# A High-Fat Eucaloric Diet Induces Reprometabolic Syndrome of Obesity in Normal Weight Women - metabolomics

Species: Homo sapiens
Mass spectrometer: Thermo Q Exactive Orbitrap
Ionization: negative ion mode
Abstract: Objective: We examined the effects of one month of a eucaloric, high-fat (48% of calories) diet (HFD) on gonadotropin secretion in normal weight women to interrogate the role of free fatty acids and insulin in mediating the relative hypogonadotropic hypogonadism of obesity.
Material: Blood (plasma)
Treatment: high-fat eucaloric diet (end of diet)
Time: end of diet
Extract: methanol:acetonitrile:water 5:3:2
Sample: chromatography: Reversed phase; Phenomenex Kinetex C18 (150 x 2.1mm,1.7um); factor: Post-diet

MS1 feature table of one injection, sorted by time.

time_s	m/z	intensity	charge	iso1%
224	180.032	1.0e5	-	-
224	162.086	6.2e4	-	-
224	206.068	6.0e4	-	-
224	76.987	5.5e4	-	-
224	178.066	9.6e4	-	-
224	100.925	7.8e4	-	-
224	179.093	6.9e4	-	-
225	174.933	9.0e4	-	-
225	185.074	7.7e4	-	-
225	702.598	6.0e4	-	-
225	119.932	6.0e4	-	-
225	594.377	5.6e4	-	-
225	241.217	5.1e4	-	-
225	125.071	4.7e4	-	-
225	346.994	3.1e5	-	-
225	885.551	2.0e5	1	55
225	194.049	1.6e5	-	-
225	861.551	8.9e4	-	-
225	207.088	7.5e4	-	-
225	137.071	7.4e4	-	-
225	168.077	6.7e4	-	-
225	231.088	6.3e4	-	-
225	167.045	4.2e4	-	-
225	288.073	2.0e5	-	-
225	726.546	1.6e5	1	58
225	898.492	1.6e5	1	62
225	794.571	1.5e5	1	40
225	595.495	9.9e4	-	-
225	141.066	7.4e4	-	-
225	857.520	7.4e4	-	-
225	113.071	7.0e4	-	-
225	790.538	6.7e4	-	-
225	124.058	6.4e4	-	-
225	142.943	5.6e4	-	-
225	161.913	5.5e4	-	-
225	238.110	5.3e4	-	-
225	148.087	5.2e4	-	-
225	155.045	4.5e4	-	-
226	119.035	2.4e5	-	-
226	134.893	2.2e5	-	-
226	136.890	6.3e4	-	-
226	716.525	2.8e5	1	44
226	779.574	8.9e4	-	-
226	864.577	8.1e4	-	-
226	85.173	6.7e4	-	-
226	792.554	4.9e4	-	-
226	866.593	3.7e5	1	56
226	844.608	7.3e4	-	-
226	819.597	4.6e4	-	-
227	254.852	3.3e4	-	-
227	285.084	3.8e5	-	-
227	256.847	3.6e5	-	-
227	778.566	2.0e5	-	-
227	894.549	1.9e5	1	47
227	351.203	1.6e5	-	-
227	91.842	1.3e5	-	-
227	830.594	9.8e4	1	54
227	102.955	9.7e4	-	-
227	850.560	9.1e4	1	51
227	201.906	8.7e4	-	-
227	257.847	8.5e4	-	-
227	164.034	7.0e4	-	-
227	207.106	6.8e4	-	-
227	174.886	6.2e4	-	-
227	167.020	5.7e4	-	-
227	274.886	5.7e4	-	-
227	832.607	5.6e4	-	-
227	342.873	4.3e4	-	-
227	189.016	4.0e4	-	-
227	84.989	3.3e4	-	-
227	146.965	3.2e4	-	-
227	91.002	3.5e5	-	-
227	180.972	2.9e5	-	-
227	248.961	2.7e5	-	-
227	101.932	2.7e5	-	-
227	173.056	2.5e5	-	-
227	201.088	2.1e5	-	-
227	194.988	1.7e5	-	-
227	262.976	1.7e5	-	-
227	804.577	1.5e5	1	59
227	387.115	1.4e5	-	-
227	316.948	9.3e4	-	-
227	330.964	8.9e4	-	-
227	129.975	8.7e4	-	-
227	102.018	8.2e4	-	-
227	185.056	8.2e4	-	-
227	252.904	7.9e4	-	-
227	908.565	7.4e4	1	56
227	142.928	6.8e4	-	-
227	154.996	6.6e4	-	-
227	185.915	6.4e4	-	-
227	102.931	5.3e4	-	-
227	202.046	4.9e4	-	-
227	130.050	4.7e4	-	-
227	144.066	4.4e4	-	-
227	272.821	3.0e4	-	-
227	182.921	2.6e4	-	-
228	564.331	3.5e5	1	32
228	128.958	1.7e5	-	-
228	524.279	1.7e5	1	33
228	145.923	1.5e5	-	-
228	636.351	1.3e5	1	35
228	98.938	1.1e5	-	-
228	159.040	9.4e4	-	-
228	857.677	9.2e4	1	47
228	216.062	8.1e4	-	-
228	341.109	7.9e4	-	-
228	105.018	7.5e4	-	-
228	634.335	6.7e4	-	-
228	810.530	5.6e4	-	-
228	401.131	5.0e4	-	-
228	443.920	4.5e4	-	-
228	656.320	3.8e4	-	-
228	142.050	3.6e4	-	-
228	747.567	3.1e4	-	-
228	71.012	2.0e5	-	-
228	589.335	1.4e5	1	19
228	480.310	1.1e5	-	-
228	342.000	8.9e4	-	-
228	117.054	7.0e4	-	-
228	461.965	6.1e4	-	-
228	538.316	5.4e4	-	-
228	276.992	4.5e4	-	-
228	189.058	3.7e4	-	-
228	155.990	1.8e5	-	-
228	172.997	1.2e5	-	-
228	638.369	5.5e4	-	-
228	170.006	5.3e4	-	-
228	138.019	3.5e4	-	-
229	842.584	2.4e5	-	-
229	348.998	1.2e5	-	-
229	215.009	8.9e4	-	-
229	137.023	8.2e4	-	-
229	203.082	7.7e4	-	-
229	666.400	5.2e4	-	-
229	223.020	4.2e4	-	-
229	680.416	4.2e4	-	-
229	578.347	3.0e5	-	-
229	347.004	2.8e5	-	-
229	348.001	2.3e5	-	-
229	142.974	1.5e5	-	-
229	476.279	1.2e5	1	26
229	165.018	1.2e5	-	-
229	478.295	1.1e5	-	-
229	792.580	9.5e4	1	57
229	818.593	8.6e4	-	-
229	146.024	7.1e4	-	-
229	209.004	6.8e4	-	-
229	171.019	4.1e4	-	-
229	506.326	4.1e4	-	-
229	99.007	3.9e4	-	-
229	517.245	2.5e5	1	35
229	156.990	2.2e5	-	-
229	272.884	2.0e5	-	-
229	344.006	1.7e5	-	-
229	156.944	1.6e5	-	-
229	213.085	6.0e4	-	-
229	552.332	5.6e4	-	-
229	183.934	5.2e4	-	-
229	638.278	4.9e4	-	-
229	171.047	4.3e4	-	-
229	786.530	4.1e4	-	-
229	303.961	4.1e4	-	-
229	93.000	4.0e4	-	-
229	164.071	3.8e4	-	-
229	208.934	3.6e4	-	-
230	239.078	3.9e5	-	-
230	187.097	2.0e5	-	-
230	241.092	9.2e4	-	-
230	145.032	8.2e4	-	-
230	114.948	7.8e4	-	-
230	650.366	7.6e4	1	44
230	142.943	7.0e4	-	-
230	664.383	6.0e4	-	-
230	836.536	5.5e4	-	-
230	138.970	4.9e4	-	-
230	126.055	4.5e4	-	-
230	648.351	4.3e4	-	-
230	176.895	4.2e4	-	-
230	113.023	4.1e4	-	-
230	131.081	3.1e5	-	-
230	299.099	2.0e5	-	-
230	192.911	1.9e5	-	-
230	640.293	1.4e5	1	34
230	519.261	1.1e5	-	-
230	198.931	9.9e4	-	-
230	157.086	7.0e4	-	-
230	131.070	5.2e4	-	-
230	339.928	5.2e4	-	-
230	115.002	5.1e4	-	-
230	508.341	5.0e4	-	-
230	652.384	4.3e4	-	-
230	201.113	4.0e4	-	-
230	187.119	3.8e4	-	-
230	177.967	3.9e5	-	-
230	116.924	2.7e5	-	-
230	88.039	1.4e5	-	-
230	174.933	1.1e5	-	-
230	171.498	1.0e5	-	-
230	238.969	6.8e4	-	-
230	114.055	6.3e4	-	-
230	325.185	4.9e4	-	-
230	241.145	4.6e4	-	-
230	171.077	4.1e4	-	-
230	221.082	3.8e4	-	-
231	500.279	3.6e5	1	29
231	145.061	1.2e5	-	-
231	143.070	9.5e4	-	-
231	217.046	7.3e4	-	-
231	289.897	7.2e4	-	-
231	227.202	6.7e4	-	-
231	279.233	6.1e4	-	-
231	608.319	5.1e4	-	-
231	521.276	7.6e4	-	-
231	203.030	5.9e4	-	-
231	299.045	5.0e4	-	-
231	288.948	4.3e4	-	-
231	376.297	3.9e4	-	-
231	224.953	3.2e4	-	-
231	159.102	2.7e4	-	-
232	271.941	2.8e5	-	-
232	281.249	2.1e5	1	21
232	232.869	1.5e5	-	-
232	233.867	1.3e5	-	-
232	365.219	7.3e4	-	-
232	325.913	7.1e4	-	-
232	613.264	5.5e4	-	-
232	238.913	4.9e4	-	-
232	268.114	4.7e4	-	-
232	240.161	4.2e4	-	-
232	305.198	4.0e4	-	-
232	297.244	6.7e4	-	-
232	175.861	4.3e4	-	-
232	171.102	9.3e4	-	-
232	201.135	8.5e4	-	-
232	116.914	6.6e4	-	-
232	112.936	3.7e4	-	-
233	103.002	1.3e5	-	-
233	219.851	1.2e5	-	-
233	116.962	7.2e4	-	-
233	116.071	6.2e4	-	-
233	174.863	6.2e4	-	-
233	234.865	5.4e4	-	-
233	171.138	5.1e4	-	-
233	213.935	4.0e4	-	-
233	289.946	2.8e4	-	-
233	144.056	3.9e5	-	-
233	177.077	2.6e5	-	-
233	172.062	2.2e5	-	-
233	135.055	2.0e5	-	-
233	160.051	2.0e5	-	-
233	111.055	1.7e5	-	-
233	81.044	1.6e5	-	-
233	142.040	1.6e5	-	-
233	80.024	1.4e5	-	-
233	185.083	1.4e5	-	-
233	94.040	1.4e5	-	-
233	164.082	1.4e5	-	-
233	156.056	1.3e5	-	-
233	115.029	1.3e5	-	-
233	112.050	1.3e5	-	-
233	612.262	1.2e5	-	-
233	174.078	1.1e5	-	-
233	216.089	1.1e5	-	-
233	89.013	1.1e5	-	-
233	211.919	1.1e5	-	-
233	130.086	1.1e5	-	-
233	158.071	1.1e5	-	-
233	212.094	1.0e5	-	-
233	117.045	9.9e4	-	-
233	193.073	9.4e4	-	-
233	151.061	9.3e4	-	-
233	106.043	9.3e4	-	-
233	122.071	9.1e4	-	-
233	110.071	9.1e4	-	-
233	210.078	9.1e4	-	-
233	158.046	8.7e4	-	-
233	228.089	8.5e4	-	-
233	130.964	8.2e4	-	-
233	242.080	7.8e4	-	-
233	176.082	7.8e4	-	-
233	126.066	7.6e4	-	-
233	93.027	7.5e4	-	-
233	152.082	6.8e4	-	-
233	104.034	6.3e4	-	-
233	94.003	5.6e4	-	-
233	227.105	5.5e4	-	-
233	239.105	5.4e4	-	-
233	168.043	5.2e4	-	-
233	211.073	5.2e4	-	-
233	149.082	5.0e4	-	-
233	137.054	4.7e4	-	-
233	116.940	4.6e4	-	-
233	197.083	4.2e4	-	-
233	139.061	4.2e4	-	-
233	199.062	4.2e4	-	-
233	229.084	4.2e4	-	-
233	187.073	4.1e4	-	-
233	134.059	3.9e4	-	-
233	141.029	3.8e4	-	-
233	210.921	3.8e4	-	-
233	175.098	3.4e4	-	-
233	148.087	3.1e4	-	-
234	228.064	6.9e4	-	-
234	304.980	2.5e4	-	-
234	116.937	3.8e4	-	-
235	118.923	2.7e5	-	-
235	100.003	1.5e5	-	-
235	208.940	9.2e4	-	-
235	98.971	8.4e4	-	-
235	236.977	6.8e4	-	-
235	274.879	6.7e4	-	-
235	276.874	6.4e4	-	-
235	230.909	5.3e4	-	-
235	116.893	5.2e4	-	-
235	240.945	4.8e4	-	-
235	153.913	4.3e4	-	-
235	300.912	4.2e4	-	-
235	218.006	3.8e4	-	-
235	269.013	3.7e4	-	-
235	210.931	3.6e4	-	-
235	162.930	3.6e4	-	-
235	116.962	3.6e4	-	-
235	119.923	3.4e4	-	-
235	242.176	3.3e4	-	-
235	164.071	2.8e4	-	-
235	137.966	2.6e4	-	-
235	90.932	2.4e4	-	-
236	206.944	2.1e5	-	-
236	232.925	2.0e5	-	-
236	163.952	1.9e5	-	-
236	176.949	1.8e5	-	-
236	222.955	1.8e5	-	-
236	203.023	1.6e5	-	-
236	189.007	1.4e5	-	-
236	176.970	1.3e5	-	-
236	244.925	8.1e4	-	-
236	193.926	6.3e4	-	-
236	290.964	4.7e4	-	-
236	162.967	4.5e4	-	-
236	117.932	4.2e4	-	-
236	311.897	3.8e4	-	-
236	218.104	3.7e4	-	-
236	157.005	3.4e4	-	-
236	72.992	2.1e5	-	-
236	183.067	1.4e5	-	-
236	169.051	1.0e5	-	-
236	155.035	8.0e4	-	-
236	131.043	7.3e4	-	-
236	149.054	6.1e4	-	-
236	230.105	6.0e4	-	-
236	131.060	5.2e4	-	-
236	178.965	5.0e4	-	-
236	254.997	4.7e4	-	-
236	134.054	4.5e4	-	-
236	236.878	4.3e4	-	-
236	276.949	4.2e4	-	-
236	170.046	4.1e4	-	-
236	199.073	3.9e4	-	-
236	84.989	3.8e4	-	-
236	146.994	3.8e4	-	-
236	161.010	3.7e4	-	-
236	258.940	3.5e4	-	-
236	164.947	2.9e4	-	-
236	122.024	2.9e4	-	-
236	114.055	2.8e4	-	-
236	188.009	1.2e5	-	-
236	233.924	3.3e4	-	-
237	273.884	3.0e4	-	-
237	229.930	2.4e4	-	-
237	162.967	6.3e4	-	-
237	292.892	4.4e4	-	-
237	240.982	4.0e4	-	-
237	312.899	3.6e4	-	-
237	257.925	4.0e5	-	-
237	207.942	1.7e5	-	-
237	234.920	1.5e5	-	-
237	202.026	1.3e5	-	-
237	310.902	7.4e4	-	-
237	164.934	4.3e4	-	-
237	129.003	3.6e4	-	-
238	292.946	6.4e4	-	-
238	99.007	3.5e4	-	-
238	77.013	3.0e4	-	-
238	210.900	4.5e4	-	-
238	189.078	2.1e5	-	-
238	216.089	1.2e5	-	-
238	173.994	1.1e5	-	-
238	212.094	1.0e5	-	-
238	196.062	7.5e4	-	-
238	160.070	4.4e4	-	-
238	256.946	4.4e4	-	-
238	201.089	4.3e4	-	-
238	260.902	4.2e4	-	-
238	229.084	4.2e4	-	-
238	224.094	3.8e4	-	-
238	215.093	3.8e4	-	-
238	148.918	3.7e4	-	-
238	118.943	3.7e4	-	-
238	102.932	3.4e4	-	-
